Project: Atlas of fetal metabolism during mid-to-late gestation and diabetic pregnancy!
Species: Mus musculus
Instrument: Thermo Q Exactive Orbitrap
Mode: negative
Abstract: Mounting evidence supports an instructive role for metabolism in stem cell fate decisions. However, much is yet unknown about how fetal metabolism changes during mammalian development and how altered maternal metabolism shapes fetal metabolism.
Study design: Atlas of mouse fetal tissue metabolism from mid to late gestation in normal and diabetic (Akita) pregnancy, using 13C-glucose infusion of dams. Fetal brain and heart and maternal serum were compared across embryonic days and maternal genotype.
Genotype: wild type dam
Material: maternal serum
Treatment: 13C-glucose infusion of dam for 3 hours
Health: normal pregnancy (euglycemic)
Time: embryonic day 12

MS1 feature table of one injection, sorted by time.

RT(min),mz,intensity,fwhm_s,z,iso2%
16.66,400.6540,1.8e5,25,-,-
16.66,400.8879,1.7e5,25,-,-
16.66,789.3999,1.7e5,35,-,-
16.66,184.8997,1.7e5,26,-,-
16.66,162.9036,1.7e5,22,-,-
16.66,754.0786,1.6e5,39,-,-
16.66,295.0400,1.6e5,22,-,-
16.66,334.9214,1.5e5,22,-,-
16.66,188.9518,1.5e5,36,-,-
16.66,666.2771,1.5e5,22,2,-
16.66,228.9494,1.4e5,19,-,-
16.66,416.8978,1.4e5,19,-,-
16.66,91.6374,1.3e5,22,-,-
16.66,335.0615,1.3e5,22,-,-
16.66,655.2864,1.3e5,19,-,-
16.66,560.3132,1.3e5,26,2,-
16.66,162.9528,1.3e5,23,-,-
16.66,401.0831,1.2e5,22,-,-
16.66,719.2592,1.2e5,26,2,-
16.66,315.4002,1.1e5,19,-,-
16.66,205.9645,1.1e5,19,-,-
16.66,139.9924,1.1e5,22,-,-
16.66,633.2915,1.1e5,22,-,-
16.66,73.7257,9.8e4,25,-,-
16.66,312.9745,9.7e4,19,-,-
16.66,438.8632,9.4e4,32,-,-
16.66,674.7939,8.9e4,32,-,-
16.66,855.7222,8.6e4,22,-,-
16.66,100.2170,8.5e4,22,-,-
16.66,91.6360,8.0e4,19,-,-
16.66,136.9815,7.9e4,29,-,-
16.66,84.9891,6.9e4,46,-,-
16.66,99.0047,6.7e4,32,-,-
16.66,79.8632,6.5e4,22,-,-
16.66,292.9076,6.4e4,39,-,-
16.66,420.8625,6.4e4,29,-,-
16.66,171.9343,5.1e4,32,-,-
16.71,100.9803,3.1e5,29,-,-
16.71,182.9872,2.4e5,42,-,-
16.71,334.9649,2.4e5,29,-,-
16.71,166.9496,2.3e5,26,-,-
16.71,266.9281,2.1e5,42,-,-
16.71,334.8306,2.0e5,25,-,-
16.71,150.9608,1.9e5,32,-,-
16.71,400.7815,1.8e5,25,-,-
16.71,167.0140,1.7e5,36,-,-
16.71,228.9154,1.6e5,23,-,-
16.71,188.9178,1.4e5,29,-,-
16.71,643.7938,1.2e5,32,-,-
16.71,163.0146,1.1e5,36,-,-
16.71,207.0295,1.1e5,29,-,-
16.71,99.0411,1.0e5,42,-,-
16.71,144.9554,8.7e4,32,-,-
16.71,248.9955,8.1e4,36,-,-
16.71,366.8832,7.0e4,26,-,-
16.71,312.8540,6.7e4,22,-,-
16.77,188.9632,3.3e5,10,-,-
16.77,200.9558,3.2e5,52,-,-
16.77,228.9652,2.5e5,20,-,-
16.77,166.9332,2.4e5,35,-,-
16.77,162.9367,1.9e5,35,-,-
16.77,206.9168,1.8e5,39,-,-
16.77,140.9574,1.6e5,39,-,-
16.77,332.8995,1.4e5,35,-,-
16.77,166.9776,1.4e5,27,-,-
16.77,294.9526,1.3e5,17,-,-
16.77,246.9286,1.3e5,17,-,-
16.77,261.9169,1.1e5,26,-,-
16.77,141.0197,1.1e5,39,-,-
16.77,182.9368,1.0e5,56,-,-
16.77,167.0114,9.4e4,46,-,-
16.77,143.9898,8.3e4,32,-,-
16.77,328.8778,8.0e4,32,-,-
16.77,206.9786,7.9e4,24,-,-
16.77,211.9514,7.6e4,16,-,-
16.77,166.9657,6.8e4,29,-,-
16.82,188.8660,1.7e5,29,-,-
16.82,141.0217,1.3e5,36,-,-
16.82,207.0262,1.2e5,32,-,-
16.82,185.0345,1.1e5,29,-,-
16.82,587.7945,9.8e4,20,-,-
16.82,163.0126,9.7e4,46,-,-
16.82,250.0355,4.6e4,34,-,-
16.88,628.7677,2.7e5,34,1,-
16.88,500.8223,2.2e5,24,-,-
16.88,562.7959,1.9e5,27,-,-
16.88,620.7810,1.2e5,24,-,-
16.88,673.7624,1.1e5,20,-,-
16.88,567.7987,1.1e5,37,-,-
16.88,122.9838,1.0e5,20,-,-
16.88,779.7269,8.5e4,14,-,-
16.88,183.0282,7.8e4,81,-,-
16.88,140.9825,7.2e4,14,-,-
16.88,662.7720,4.9e4,17,-,-
16.88,178.9739,4.2e4,41,-,-
16.93,123.0011,2.9e5,46,-,-
16.93,101.0103,2.2e5,59,-,-
16.93,394.8582,1.9e5,24,-,-
16.93,840.6957,1.7e5,34,-,-
16.93,293.8973,1.5e5,20,-,-
16.93,253.9049,9.9e4,24,-,-
16.93,946.6596,9.4e4,27,-,-
16.93,424.8851,8.9e4,38,-,-
16.93,302.8893,8.4e4,20,-,-
16.93,286.9156,7.4e4,38,-,-
16.93,726.7445,7.1e4,17,-,-
16.93,681.7494,7.0e4,27,-,-
16.93,458.8308,5.4e4,20,-,-
16.93,100.9988,4.1e4,27,-,-
16.93,606.7859,3.3e4,34,-,-
16.99,222.9225,2.6e5,24,-,-
16.99,178.9325,2.5e5,24,-,-
16.99,187.9329,1.6e5,27,-,-
16.99,372.8763,1.6e5,27,-,-
16.99,328.8865,1.5e5,20,-,-
16.99,734.7316,1.4e5,30,-,-
16.99,363.8582,1.2e5,31,-,-
16.99,80.9636,1.1e5,51,-,-
16.99,116.9257,7.6e4,17,-,-
16.99,204.8795,6.2e4,21,-,-
16.99,296.9391,5.8e4,27,-,-
16.99,290.8925,5.2e4,21,-,-
16.99,609.7892,4.7e4,24,-,-
16.99,701.7468,4.1e4,21,-,-
16.99,269.9000,3.9e4,17,-,-
16.99,204.9891,3.8e4,21,-,-
17.05,278.9286,3.2e5,31,-,-
17.05,366.8424,2.9e5,42,-,-
17.05,318.9209,2.9e5,34,-,-
17.05,122.9521,2.5e5,17,-,-
17.05,384.8926,2.0e5,41,-,-
17.05,161.9558,1.5e5,24,-,-
17.05,472.8062,1.4e5,38,-,-
17.05,266.9126,1.1e5,24,-,-
17.05,383.8545,8.0e4,31,-,-
17.05,516.7959,7.9e4,31,-,-
17.05,262.8768,7.8e4,21,-,-
17.05,282.8865,7.6e4,21,-,-
17.05,158.9487,5.6e4,31,-,-
17.05,344.8608,3.3e4,17,-,-
17.05,795.7003,2.7e4,17,-,-
17.10,139.9739,3.3e5,31,-,-
17.10,95.9841,2.9e5,34,-,-
17.10,198.9038,2.4e5,24,-,-
17.10,304.8682,1.6e5,21,-,-
17.10,154.9138,1.4e5,24,-,-
17.10,100.9807,1.4e5,24,-,-
17.10,538.7776,1.2e5,38,-,-
17.10,222.8840,1.1e5,24,-,-
17.10,74.9663,8.8e4,34,-,-
17.10,856.6699,8.3e4,34,-,-
17.10,202.9385,7.7e4,27,-,-
17.10,410.8325,7.0e4,17,-,-
17.10,575.7856,6.4e4,24,-,-
17.10,211.9558,6.4e4,17,-,-
17.10,244.9302,6.4e4,24,-,-
17.10,388.8502,6.3e4,21,-,-
17.10,204.8343,6.0e4,24,-,-
17.10,328.8477,6.0e4,21,-,-
17.10,578.7701,6.0e4,35,-,-
17.10,138.9571,5.4e4,27,-,-
17.10,138.8963,5.3e4,17,-,-
17.10,595.7809,5.3e4,24,-,-
17.10,962.6336,5.3e4,28,-,-
17.10,689.7366,4.3e4,24,-,-
17.10,434.8114,4.2e4,31,-,-
17.10,252.9494,3.7e4,21,-,-
17.10,648.7632,3.2e4,28,-,-
17.10,105.9344,3.0e4,39,-,-
17.10,417.3418,2.6e4,24,-,-
17.10,474.8030,2.5e4,39,-,-
17.10,156.9120,2.5e4,14,-,-
17.16,125.0027,2.7e5,28,-,-
17.16,644.7415,9.4e4,31,-,-
17.16,150.9820,8.6e4,24,-,-
17.16,750.7058,7.2e4,31,-,-
17.16,182.9694,7.1e4,67,-,-
17.16,636.7546,6.1e4,21,-,-
17.16,190.9746,5.9e4,24,-,-
17.16,116.9437,5.6e4,21,-,-
17.16,155.9851,5.1e4,31,-,-
17.16,85.0103,4.8e4,31,-,-
17.16,469.8218,4.8e4,34,-,-
17.16,371.8451,4.6e4,28,-,-
17.16,742.7184,4.1e4,21,-,-
17.16,766.6800,4.0e4,28,-,-
17.16,200.9019,3.9e4,14,-,-
17.16,116.9912,3.7e4,28,-,-
17.16,216.9145,3.7e4,24,-,-
17.16,603.7683,3.6e4,21,-,-
17.16,81.0129,3.6e4,17,-,-
17.16,168.9926,3.5e4,24,-,-
17.16,141.9721,2.5e4,17,-,-
17.16,115.9739,2.5e4,31,-,-
17.22,424.8273,1.0e5,35,-,-
17.22,339.8974,5.5e4,38,-,-
17.22,596.8198,4.7e4,38,-,-
17.22,131.0109,4.5e4,24,-,-
17.22,872.6437,4.2e4,24,-,-
17.22,196.9828,3.9e4,46,-,-
17.22,583.7726,3.8e4,31,-,-
17.22,105.9913,3.8e4,17,-,-
17.22,978.6068,3.4e4,28,-,-
17.22,660.7158,3.3e4,31,-,-
17.22,617.7758,3.0e4,24,-,-
17.22,485.7960,2.5e4,28,-,-
17.22,611.7555,2.4e4,24,-,-
17.22,262.9550,1.8e4,39,-,-
17.28,477.8093,4.2e4,28,-,-
17.28,591.7597,2.7e4,21,-,-
17.28,594.7439,2.2e4,31,-,-
17.28,351.9067,2.2e4,14,-,-
17.33,182.8978,1.0e5,41,-,-
17.33,182.9543,7.5e4,223,-,-
17.33,182.9450,2.7e4,18,-,-
17.33,622.7591,2.3e4,21,-,-
17.33,184.9505,2.2e4,21,-,-
17.33,440.8009,1.6e4,21,-,-
17.33,521.8052,1.6e4,18,-,-
17.33,94.9544,1.6e4,175,-,-
17.39,183.0304,5.8e4,28,-,-
17.39,368.9190,2.6e4,28,-,-
17.39,302.9474,2.5e4,39,-,-
17.39,405.8438,2.0e4,18,-,-
17.39,454.8370,2.0e4,22,-,-
17.39,438.8631,1.5e4,29,-,-
17.45,554.7514,4.0e4,42,-,-
17.45,488.7800,3.6e4,39,-,-
17.45,532.7703,2.9e4,28,-,-
17.45,344.8745,1.9e4,18,-,-
17.45,399.8656,1.8e4,18,-,-
17.45,101.9793,1.8e4,53,-,-
17.45,123.9449,1.7e4,231,-,-
17.45,413.8311,1.7e4,28,-,-
17.45,415.8405,1.4e4,14,-,-
17.45,402.8650,1.0e4,14,-,-
17.51,448.7878,9.3e4,42,-,-
17.51,450.7860,2.4e4,25,-,-
17.51,344.8218,1.8e4,21,-,-
17.51,570.7259,1.7e4,14,-,-
17.51,548.7443,1.6e4,14,-,-
17.51,421.8182,1.4e4,21,-,-
17.51,333.8944,1.3e4,25,-,-
17.51,360.8490,1.1e4,14,-,-
17.51,322.8942,1.1e4,18,-,-
17.51,296.9005,1.0e4,15,-,-
17.57,342.8240,9.7e4,21,-,-
17.57,382.8165,7.7e4,25,-,-
17.57,236.8600,5.1e4,21,-,-
17.57,276.8526,4.9e4,25,-,-
17.57,320.8422,4.4e4,21,-,-
17.57,464.7616,4.0e4,18,-,-
17.57,404.8242,2.4e4,21,-,-
17.57,426.8069,2.1e4,35,-,-
17.57,398.7902,2.1e4,15,-,-
17.57,388.8654,1.9e4,35,-,-
17.57,358.7982,1.9e4,15,-,-
17.57,384.8142,1.7e4,18,-,-
17.57,348.8733,1.7e4,42,-,-
17.57,298.8756,1.5e4,22,-,-
17.57,450.8140,1.4e4,39,-,-
17.57,404.8390,1.3e4,25,-,-
17.57,470.8108,1.2e4,25,-,-
17.57,382.8624,1.0e4,83,-,-
17.63,216.9298,4.1e4,60,-,-
17.63,172.9157,3.4e4,57,-,-
17.63,282.9019,3.1e4,36,-,-
17.63,94.9689,1.9e4,61,-,-
17.63,306.9207,1.5e4,39,-,-
17.63,320.8330,1.1e4,18,-,-
17.63,202.9166,1.1e4,47,-,-
17.63,194.9476,1.1e4,22,-,-
17.63,150.9580,9.7e3,29,-,-
17.63,94.9759,8.8e3,104,-,-
17.69,184.9315,2.9e4,61,-,-
17.69,156.9381,2.1e4,46,-,-
17.69,410.8209,2.0e4,39,-,-
17.69,360.8255,1.6e4,22,-,-
17.69,426.7942,1.5e4,18,-,-
17.69,464.8078,1.2e4,29,-,-
17.69,184.9819,1.1e4,32,-,-
17.69,140.9677,1.0e4,25,-,-
17.69,418.8655,9.9e3,32,-,-
17.69,290.9468,9.4e3,25,-,-
17.75,238.8876,3.8e4,61,-,-
17.75,262.9027,2.6e4,32,-,-
17.75,210.9248,2.5e4,25,-,-
17.75,434.8399,1.5e4,72,-,-
17.75,164.9827,1.4e4,25,-,-
17.75,266.0097,1.3e4,29,-,-
17.75,280.8812,1.1e4,29,-,-
17.75,174.9168,1.1e4,310,-,-
17.75,322.8698,1.0e4,68,-,-
17.75,278.8778,1.0e4,29,-,-
17.81,344.8511,2.6e4,46,-,-
17.81,270.8919,2.0e4,303,-,-
17.81,394.8471,1.8e4,93,-,-
17.81,304.8594,1.6e4,61,-,-
17.81,250.9179,1.4e4,50,-,-
17.81,230.9548,1.3e4,18,-,-
17.81,327.9838,1.3e4,32,-,-
17.81,240.8887,1.2e4,57,-,-
17.81,366.8868,1.1e4,47,-,-
17.81,368.8671,1.1e4,47,-,-
17.81,448.8340,1.1e4,72,-,-
17.81,378.8731,9.4e3,36,-,-
17.87,311.1676,1.7e4,263,-,-
17.87,370.8506,1.6e4,43,-,-
17.87,442.8290,1.3e4,75,-,-
17.87,392.8331,1.2e4,72,-,-
17.87,292.9072,1.0e4,75,-,-
17.87,393.9549,9.7e3,54,-,-
17.93,182.9813,2.0e4,25,-,-
17.93,482.8227,1.2e4,61,-,-
17.93,476.8153,1.1e4,54,-,-
17.93,146.9645,9.6e3,83,-,-
17.93,114.0180,8.1e3,61,-,-
17.99,116.9270,2.5e5,200,-,-
17.99,194.9045,1.5e5,196,-,-
17.99,312.9007,2.9e4,133,-,-
17.99,195.9045,2.3e4,200,-,-
17.99,325.1830,1.4e4,122,-,-
17.99,332.8724,9.1e3,47,-,-
17.99,536.7810,8.3e3,29,-,-
18.05,342.8719,1.7e4,108,-,-
18.05,426.8531,1.6e4,100,-,-
18.05,247.9297,9.4e3,178,-,-
18.05,247.9107,9.3e3,126,-,-
18.11,182.9559,7.1e4,86,-,-
18.11,328.8774,4.6e4,108,-,-
18.11,260.9225,2.0e4,154,-,-
18.11,227.9147,1.1e4,258,-,-
18.11,286.9214,8.7e3,75,-,-
18.11,189.9412,8.4e3,65,-,-
18.17,262.9070,4.0e4,279,-,-
18.17,300.9155,2.0e4,119,-,-
18.17,206.9361,1.6e4,306,-,-
18.17,178.9018,1.5e4,164,-,-
18.17,169.0857,1.1e4,111,-,-
18.17,323.8727,9.5e3,72,-,-
18.17,320.8639,8.8e3,90,-,-
18.23,224.9143,2.3e4,100,-,-
18.23,288.8856,2.3e4,150,-,-
18.23,316.8915,2.1e4,140,-,-
18.23,377.9815,1.7e4,104,-,-
18.29,182.8961,7.6e4,68,-,-
18.29,306.8961,2.6e4,251,-,-
18.29,320.8896,2.0e4,161,-,-
18.29,460.8417,1.4e4,90,-,-
18.29,248.9265,1.2e4,186,-,-
18.29,420.8486,9.5e3,140,-,-
18.29,258.8905,8.2e3,58,-,-
18.35,103.9974,1.6e4,318,-,-
18.35,264.9074,1.5e4,97,-,-
18.35,520.8071,1.3e4,108,-,-
18.35,181.9573,1.3e4,299,-,-
18.35,118.0074,1.3e4,391,-,-
18.35,498.8252,1.0e4,97,-,-
18.41,182.8994,4.6e4,43,-,-
18.41,376.8590,4.4e4,262,-,-
18.41,352.8928,1.6e4,238,-,-
18.41,300.9033,1.6e4,323,-,-
18.41,224.9466,1.1e4,296,-,-
18.47,246.9288,7.3e4,306,-,-
18.47,354.8772,6.6e4,309,-,-
18.47,158.9425,2.6e4,175,-,-
18.47,215.0460,9.0e3,104,-,-
18.53,234.9437,3.8e4,296,-,-
18.59,114.9326,1.1e4,182,-,-
18.65,294.9104,4.6e4,296,-,-
18.65,182.9454,2.0e4,21,-,-
18.65,312.9130,1.7e4,47,-,-
18.65,346.8756,1.2e4,292,-,-
18.65,377.8585,1.0e4,101,-,-
18.65,231.9140,9.4e3,189,-,-
18.65,378.8567,9.3e3,50,-,-
18.65,156.0109,8.0e3,36,-,-
18.70,182.9267,1.1e4,50,-,-
18.82,174.9657,9.8e3,65,-,-
18.82,294.9227,9.8e3,272,-,-
18.82,195.9504,8.5e3,282,-,-
18.89,180.9567,9.4e4,306,-,-
18.89,182.9814,1.8e4,29,-,-
18.89,94.9686,1.5e4,111,-,-
19.06,336.8667,3.5e4,289,-,-
19.06,182.9966,2.4e4,50,-,-
19.06,299.8865,1.2e4,118,-,-
19.12,235.9524,1.9e4,147,-,-
19.12,94.9688,1.6e4,54,-,-
19.19,182.9348,8.2e4,43,-,-
19.19,189.9571,1.2e4,241,-,-
19.25,436.8645,9.4e3,199,-,-
19.31,74.0232,2.3e4,362,-,-
19.31,118.9499,1.7e4,286,-,-
19.37,182.9904,7.6e4,18,-,-
19.42,182.9788,2.7e4,25,-,-
19.42,276.9003,2.5e4,286,-,-
19.42,184.9763,8.3e3,14,-,-
19.49,182.9442,2.4e4,25,-,-
19.49,255.9176,2.0e4,299,-,-
